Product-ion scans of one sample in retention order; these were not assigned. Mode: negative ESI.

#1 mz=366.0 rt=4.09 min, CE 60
366.2	18
364.2	47
349.2	53
307.1	100
163.0	22
161.0	19
146.1	20
115.4	21
105.7	19
79.0	28

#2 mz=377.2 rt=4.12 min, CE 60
377.2	100
213.0	10
169.0	48
163.0	6
146.1	6
146.1	9
115.4	7
115.4	8
105.7	8
97.0	14

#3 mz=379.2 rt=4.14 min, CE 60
379.2	41
379.2	100
313.2	24
311.2	23
146.1	37
115.4	25
115.4	39
105.8	36
93.5	31
77.3	22

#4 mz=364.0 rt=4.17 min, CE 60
364.2	77
349.2	53
319.2	14
307.1	100
297.2	11
161.0	14
146.1	14
115.4	15
105.8	13
79.0	29

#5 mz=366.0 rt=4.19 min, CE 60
366.2	18
364.2	75
349.2	61
307.1	100
297.2	9
146.1	9
146.1	10
115.4	10
115.4	9
79.0	28

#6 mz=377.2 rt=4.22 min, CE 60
377.2	100
213.0	7
169.0	34
146.1	7
115.4	6
115.4	7
105.7	6
97.0	16
93.5	5
77.3	5

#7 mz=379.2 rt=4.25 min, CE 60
379.2	100
373.9	17
146.1	28
115.4	29
108.0	11
105.7	28
101.5	16
93.5	21
77.3	18
66.0	12

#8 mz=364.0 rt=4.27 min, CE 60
364.2	69
349.2	63
307.1	100
297.2	8
146.1	11
115.4	9
115.4	12
105.7	11
93.5	8
79.0	21

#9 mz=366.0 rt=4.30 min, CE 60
366.2	23
364.2	64
349.2	59
308.1	8
307.1	100
297.2	7
146.1	8
115.4	7
115.4	7
79.0	33

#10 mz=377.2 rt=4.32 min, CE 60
377.2	100
375.2	6
297.2	3
213.0	4
169.0	24
163.0	4
115.4	3
105.7	3
97.0	16
79.0	6

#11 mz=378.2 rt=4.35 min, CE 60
378.2	12
378.2	100
311.2	22
175.0	11
146.1	14
115.4	16
115.4	10
105.7	14
97.0	19
93.5	12

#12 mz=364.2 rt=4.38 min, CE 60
364.2	100
349.2	7
307.1	13
297.2	6
146.1	5
115.4	4
115.4	5
105.7	4
93.5	3
79.0	38

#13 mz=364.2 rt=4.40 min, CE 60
364.2	100
349.2	20
308.1	3
307.1	37
297.2	7
146.1	3
115.4	3
115.4	2
105.7	3
79.0	51

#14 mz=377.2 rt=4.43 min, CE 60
377.2	100
375.2	7
213.0	6
169.0	30
163.0	5
146.1	3
115.4	4
105.7	3
97.0	18
79.0	10

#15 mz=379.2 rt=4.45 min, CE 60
379.2	8
379.2	100
377.2	6
311.2	35
175.0	11
146.1	7
115.4	7
105.7	6
97.0	8
79.0	15

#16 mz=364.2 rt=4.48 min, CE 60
364.2	100
319.2	2
307.2	4
307.1	3
295.2	2
146.1	3
115.4	2
115.4	3
105.7	3
79.0	38

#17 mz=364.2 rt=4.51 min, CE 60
364.2	100
350.2	3
349.2	47
321.3	3
308.1	5
307.2	6
307.1	79
297.2	6
115.4	3
79.0	71

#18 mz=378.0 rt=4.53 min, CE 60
378.2	79
378.2	20
376.2	25
375.2	25
311.2	44
213.0	19
169.0	100
115.4	16
97.0	25
79.0	47

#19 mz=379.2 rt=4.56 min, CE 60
379.2	5
379.2	100
377.2	4
312.2	6
311.2	5
311.2	31
175.0	4
115.4	3
97.0	7
79.0	16

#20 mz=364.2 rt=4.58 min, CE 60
364.2	100
349.2	22
321.3	7
319.3	10
307.1	36
297.2	10
146.1	5
115.4	4
105.7	4
79.0	35

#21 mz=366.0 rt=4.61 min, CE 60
366.2	74
364.2	54
350.2	5
349.2	59
321.3	7
308.1	5
308.1	9
307.1	100
297.2	11
79.0	45

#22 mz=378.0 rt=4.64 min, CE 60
378.2	100
378.2	5
376.2	5
375.2	12
375.2	5
311.2	10
169.0	18
146.1	5
97.0	9
79.0	45

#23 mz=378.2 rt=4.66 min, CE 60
378.2	100
378.2	5
312.2	6
311.2	42
175.0	7
146.1	5
115.4	5
105.7	5
97.0	7
79.0	49

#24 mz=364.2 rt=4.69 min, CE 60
364.2	100
361.2	15
349.2	43
321.3	29
320.3	8
319.3	34
307.1	72
297.2	37
295.2	12
79.0	41

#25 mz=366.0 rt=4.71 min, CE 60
366.2	27
364.2	23
363.3	6
349.2	58
321.3	10
308.1	6
308.1	7
307.1	100
297.2	7
79.0	18

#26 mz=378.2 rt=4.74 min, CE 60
378.2	100
378.2	7
375.2	12
333.3	12
311.2	10
213.0	8
169.0	44
146.1	7
97.0	8
79.0	43

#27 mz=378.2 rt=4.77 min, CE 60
378.2	100
378.2	7
333.3	6
311.2	29
185.1	10
175.0	12
146.1	7
115.4	8
105.7	7
79.0	50

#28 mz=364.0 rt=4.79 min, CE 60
364.3	15
364.2	61
362.2	13
361.2	23
347.3	18
321.3	55
320.3	20
319.3	100
295.2	18
79.0	22

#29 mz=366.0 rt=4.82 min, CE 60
366.3	8
366.2	13
364.2	12
363.3	14
349.2	58
347.3	6
321.3	20
319.3	10
307.1	100
79.0	9

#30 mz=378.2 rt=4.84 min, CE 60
378.3	16
378.2	100
378.2	14
334.3	15
333.3	54
169.0	38
146.1	15
115.4	14
105.8	14
79.0	42

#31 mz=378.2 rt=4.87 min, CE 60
378.3	24
378.2	100
378.2	16
334.3	18
333.3	33
311.2	33
185.1	42
175.0	17
105.8	11
79.0	50

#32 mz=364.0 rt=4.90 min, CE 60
364.2	23
362.2	7
361.2	23
347.3	30
321.3	100
320.3	6
319.3	35
303.3	16
275.3	6
79.0	8

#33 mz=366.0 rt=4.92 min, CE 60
366.3	20
366.2	6
364.2	6
349.2	62
347.3	13
322.3	11
321.3	58
307.1	100
303.3	9
79.0	5

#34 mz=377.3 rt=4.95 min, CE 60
377.3	100
377.2	50
375.2	13
359.3	12
341.3	13
334.3	19
333.3	83
169.0	15
97.0	8
79.0	13

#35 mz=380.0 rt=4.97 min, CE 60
380.3	23
378.3	39
378.2	65
377.3	89
335.3	25
334.3	41
333.3	100
311.2	33
175.0	21
79.0	33

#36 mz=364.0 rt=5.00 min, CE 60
364.2	23
349.2	10
347.3	24
321.3	100
319.3	18
307.1	18
303.3	15
297.2	8
249.2	5
79.0	9

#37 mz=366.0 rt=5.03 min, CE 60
366.2	4
349.2	60
321.3	13
308.1	4
307.1	100

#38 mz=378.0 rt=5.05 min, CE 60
378.3	10
378.2	33
378.2	12
375.2	23
334.3	17
333.3	100
301.3	9
169.0	33
97.0	14
79.0	15

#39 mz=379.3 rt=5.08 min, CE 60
379.3	100
379.2	60
377.3	21
377.2	33
335.3	39
334.3	17
333.3	39
311.2	21
175.0	25
79.0	16

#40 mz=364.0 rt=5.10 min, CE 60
364.2	100
361.3	16
321.3	56
319.3	20
159.0	16
146.1	21
115.4	22
105.7	21
93.5	16
79.0	35

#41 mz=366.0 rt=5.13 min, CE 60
349.2	63
321.3	5
308.1	5
307.1	100

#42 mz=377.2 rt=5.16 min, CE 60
377.3	7
377.2	100
375.2	17
375.2	7
333.3	13
301.3	10
146.1	6
105.7	6
97.0	17
79.0	7

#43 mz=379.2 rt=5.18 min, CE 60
379.3	27
379.2	100
377.2	53
335.3	18
311.2	16
175.0	19
146.1	8
115.4	8
105.7	8
97.0	14

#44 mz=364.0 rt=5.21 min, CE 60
364.3	46
364.2	100
361.3	58
319.2	38
146.1	41
115.4	29
115.4	41
115.4	29
105.7	40
93.5	33

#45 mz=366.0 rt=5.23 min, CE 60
366.2	7
364.2	9
349.2	62
321.3	9
307.1	100
105.7	4

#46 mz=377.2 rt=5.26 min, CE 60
377.2	100
375.3	10
375.3	8
146.1	8
115.4	6
115.4	9
105.7	8
97.0	15
93.5	6
77.3	5

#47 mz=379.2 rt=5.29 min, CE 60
379.2	100
377.2	42
311.2	13
146.1	12
115.4	8
115.4	13
115.4	8
105.7	12
97.0	13
93.5	9

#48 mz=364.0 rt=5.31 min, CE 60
364.2	79
327.3	100
146.1	32
115.4	23
115.4	29
105.7	30
93.5	24
79.0	23
77.3	20
77.2	19

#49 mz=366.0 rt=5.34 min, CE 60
366.2	11
364.2	14
363.3	4
349.2	54
308.1	4
308.1	8
307.1	100
115.4	4
115.4	5
79.0	7

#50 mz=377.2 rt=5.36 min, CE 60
377.2	100
373.9	9
146.1	16
115.4	15
105.7	15
101.5	10
97.0	19
93.5	11
86.4	8
77.3	11

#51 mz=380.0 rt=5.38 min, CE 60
378.2	16
378.2	26
377.3	15
377.3	8
377.2	100
146.1	7
146.1	6
115.4	7
105.7	7
97.0	18

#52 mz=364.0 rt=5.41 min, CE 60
364.2	65
349.2	70
327.3	48
307.1	100
146.0	31
115.4	23
115.4	33
105.7	30
93.5	27
77.3	23

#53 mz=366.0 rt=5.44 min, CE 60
366.2	5
364.2	7
350.2	6
349.2	62
308.1	4
308.1	9
307.1	100
146.1	5
115.4	5
105.7	5

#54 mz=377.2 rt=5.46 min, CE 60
377.3	5
377.3	6
377.3	7
377.2	100
375.2	8
375.2	7
146.1	3
115.4	3
105.7	4
97.0	16

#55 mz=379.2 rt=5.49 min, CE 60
379.2	100
377.3	12
377.2	58
311.2	13
175.0	33
146.1	10
115.4	9
115.4	9
105.7	9
97.0	15

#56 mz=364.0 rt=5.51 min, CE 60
364.2	10
349.2	60
327.3	6
307.1	100
159.0	6
146.1	5
115.4	4
115.4	5
105.7	4
93.5	4

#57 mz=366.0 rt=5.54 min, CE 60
366.2	8
364.2	9
349.2	60
309.1	6
308.1	6
308.1	8
307.1	100
146.1	6
115.4	6
105.7	6

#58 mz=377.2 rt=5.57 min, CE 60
377.3	15
377.2	100
175.0	16
169.0	19
146.1	11
115.4	7
115.4	11
115.4	7
105.7	11
97.0	15

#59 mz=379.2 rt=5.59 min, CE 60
379.2	100
311.2	28
175.0	54
146.1	13
115.4	10
115.4	10
115.4	10
105.7	9
105.7	11
79.0	10

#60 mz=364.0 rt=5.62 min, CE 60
364.2	13
349.2	62
307.1	100
297.2	5
146.1	7
115.4	5
115.4	7
115.4	5
105.7	7
93.5	5

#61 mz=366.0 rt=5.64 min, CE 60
366.2	8
364.2	9
349.2	56
309.1	5
308.1	6
308.1	9
307.1	100
146.1	6
115.4	6
105.7	6

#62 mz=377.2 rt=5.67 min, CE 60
377.2	100
311.2	19
175.0	42
146.1	14
115.4	11
115.4	15
115.4	10
105.7	12
97.0	13
93.5	11

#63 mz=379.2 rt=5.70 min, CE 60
379.2	100
311.2	36
175.0	81
146.1	24
115.4	18
115.4	24
105.7	22
101.5	17
93.5	20
77.3	17

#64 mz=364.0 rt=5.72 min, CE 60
364.2	8
349.2	63
307.1	100
146.1	4
115.4	4
105.7	4

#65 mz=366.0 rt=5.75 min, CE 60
366.2	6
364.2	7
350.2	7
349.2	54
309.1	6
308.1	6
308.1	9
307.1	100
146.1	4
79.0	5

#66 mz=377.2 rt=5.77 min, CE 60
377.2	100
311.2	27
175.0	77
169.0	14
146.1	17
115.4	17
115.4	12
105.7	15
97.0	17
79.0	12

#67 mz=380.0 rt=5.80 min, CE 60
378.2	25
311.2	32
175.0	100
146.1	22
115.4	17
115.4	22
115.4	15
105.7	19
93.5	18
77.3	15

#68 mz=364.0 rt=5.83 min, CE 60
364.2	7
349.2	61
307.1	100

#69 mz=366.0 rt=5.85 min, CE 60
366.2	6
364.2	6
350.2	6
349.2	54
308.1	5
308.1	10
307.1	100

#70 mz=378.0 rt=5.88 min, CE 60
378.2	15
311.2	19
175.0	100
169.0	12
146.1	16
115.4	11
115.4	16
105.7	17
93.5	13
77.3	12

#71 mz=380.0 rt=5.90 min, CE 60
378.2	14
245.0	10
175.0	100
146.0	14
115.4	12
115.4	13
115.4	10
105.7	13
93.5	10
93.5	11

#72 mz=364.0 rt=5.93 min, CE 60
364.2	6
349.2	61
307.1	100
159.0	4

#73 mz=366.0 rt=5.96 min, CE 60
350.2	6
349.2	60
308.1	6
308.1	8
307.1	100

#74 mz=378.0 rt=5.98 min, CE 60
378.2	17
373.9	8
311.2	10
175.0	100
169.0	8
146.1	11
115.4	12
115.4	9
105.7	10
105.0	10

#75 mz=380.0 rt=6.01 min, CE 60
378.2	12
311.2	9
245.0	10
175.0	100
146.1	14
115.4	9
115.4	12
105.7	11
93.5	9
77.3	8

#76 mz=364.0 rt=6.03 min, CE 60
364.2	4
349.2	63
307.1	100
159.0	5

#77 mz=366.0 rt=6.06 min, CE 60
350.2	5
350.2	5
349.2	57
308.1	5
308.1	9
307.1	100

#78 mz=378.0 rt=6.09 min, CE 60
378.2	11
378.2	10
175.0	100
146.1	15
115.4	11
115.4	15
115.4	9
105.7	14
105.0	9
93.5	10

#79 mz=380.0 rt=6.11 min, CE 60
311.2	14
245.0	10
175.0	100
146.1	14
115.4	10
115.4	15
115.4	10
105.7	14
93.5	10
77.3	10

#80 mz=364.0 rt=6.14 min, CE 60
364.2	5
349.2	61
307.1	100
159.0	7
92.9	4

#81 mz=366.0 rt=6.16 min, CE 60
350.2	5
350.2	6
349.2	59
309.1	4
308.1	6
308.1	9
307.1	100
146.1	4
103.0	4

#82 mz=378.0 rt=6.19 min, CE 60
378.2	10
311.2	12
175.0	100
146.1	14
115.4	11
115.4	15
105.7	13
105.0	11
93.5	10
93.5	11

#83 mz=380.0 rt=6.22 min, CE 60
378.2	11
311.2	10
245.0	12
175.0	100
146.1	11
115.4	9
115.4	12
105.7	10
93.5	8
77.3	8

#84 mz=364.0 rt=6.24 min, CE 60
364.2	6
349.2	62
307.1	100
159.0	9
146.1	6
115.4	6
105.7	6
103.0	4
93.5	4
92.9	6

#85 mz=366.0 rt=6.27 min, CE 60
366.2	6
364.2	6
349.2	59
308.1	6
308.1	10
307.1	100
146.1	7
115.4	7
105.7	6
92.9	6

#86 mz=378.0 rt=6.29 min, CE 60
378.2	9
311.2	11
175.0	100
146.1	14
115.4	15
115.4	9
105.7	13
105.0	12
97.0	11
93.5	10

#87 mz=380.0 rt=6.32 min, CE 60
378.2	13
311.2	13
245.0	11
175.0	100
146.1	14
115.4	11
115.4	13
115.4	10
105.7	13
93.5	10

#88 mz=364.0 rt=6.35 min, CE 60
364.2	7
349.2	62
307.1	100
159.0	13
146.0	8
115.4	6
115.4	8
105.7	8
93.5	6
92.9	8

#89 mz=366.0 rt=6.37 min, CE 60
366.2	5
364.2	6
349.2	62
309.1	6
308.1	6
308.1	11
307.1	100
146.1	5
105.7	5
103.0	7

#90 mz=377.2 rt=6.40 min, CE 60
377.2	100
175.0	76
146.1	12
115.4	9
115.4	13
115.4	8
105.7	13
97.0	14
93.5	11
77.2	9

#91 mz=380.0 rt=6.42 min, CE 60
380.2	16
378.2	10
378.2	22
245.0	13
175.0	100
146.0	14
115.4	10
115.4	13
105.7	12
93.5	9

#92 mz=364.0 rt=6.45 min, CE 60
364.2	5
349.2	66
307.1	100
159.0	9
146.1	4
115.4	5
103.0	4
92.9	5

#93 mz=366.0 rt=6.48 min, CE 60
364.2	6
350.2	7
349.2	57
309.1	6
308.1	6
308.1	9
307.1	100
115.4	5
103.0	6
92.9	5

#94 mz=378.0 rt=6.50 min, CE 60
378.2	14
175.0	100
146.0	16
115.4	17
115.4	9
105.7	16
105.0	9
93.5	9
93.5	12
77.2	11

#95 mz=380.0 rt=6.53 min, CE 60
378.2	6
378.2	9
311.2	8
245.0	13
175.0	100
146.0	9
115.4	7
115.4	8
115.4	7
105.7	8

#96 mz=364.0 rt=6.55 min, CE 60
364.2	6
349.2	60
307.1	100
159.0	15
146.1	8
115.4	6
115.4	7
105.7	7
103.0	6
92.9	10

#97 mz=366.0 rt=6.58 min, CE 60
364.2	7
349.2	65
308.1	7
308.1	9
307.1	100
146.1	8
115.4	8
105.7	8
103.0	7
92.9	8

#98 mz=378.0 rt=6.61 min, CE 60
378.2	9
311.2	10
175.0	100
146.1	13
115.4	10
115.4	13
105.7	13
105.0	10
93.5	10
77.3	9

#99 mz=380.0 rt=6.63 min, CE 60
378.2	9
311.2	8
245.0	11
175.0	100
146.1	8
146.0	8
115.4	9
115.4	9
105.7	8
77.3	8

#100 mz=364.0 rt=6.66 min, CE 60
364.2	11
349.2	59
307.1	100
159.0	20
146.0	10
115.4	8
115.4	10
105.7	10
103.0	10
92.9	10

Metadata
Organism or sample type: Homo sapiens
Acquired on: Thermo Scientific LTQ Orbitrap XL
Run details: method: S1P LC-MS/MS; material: serum; clinical group: sepsis-induced indirect ARDS; factor: eARDS
Dataset: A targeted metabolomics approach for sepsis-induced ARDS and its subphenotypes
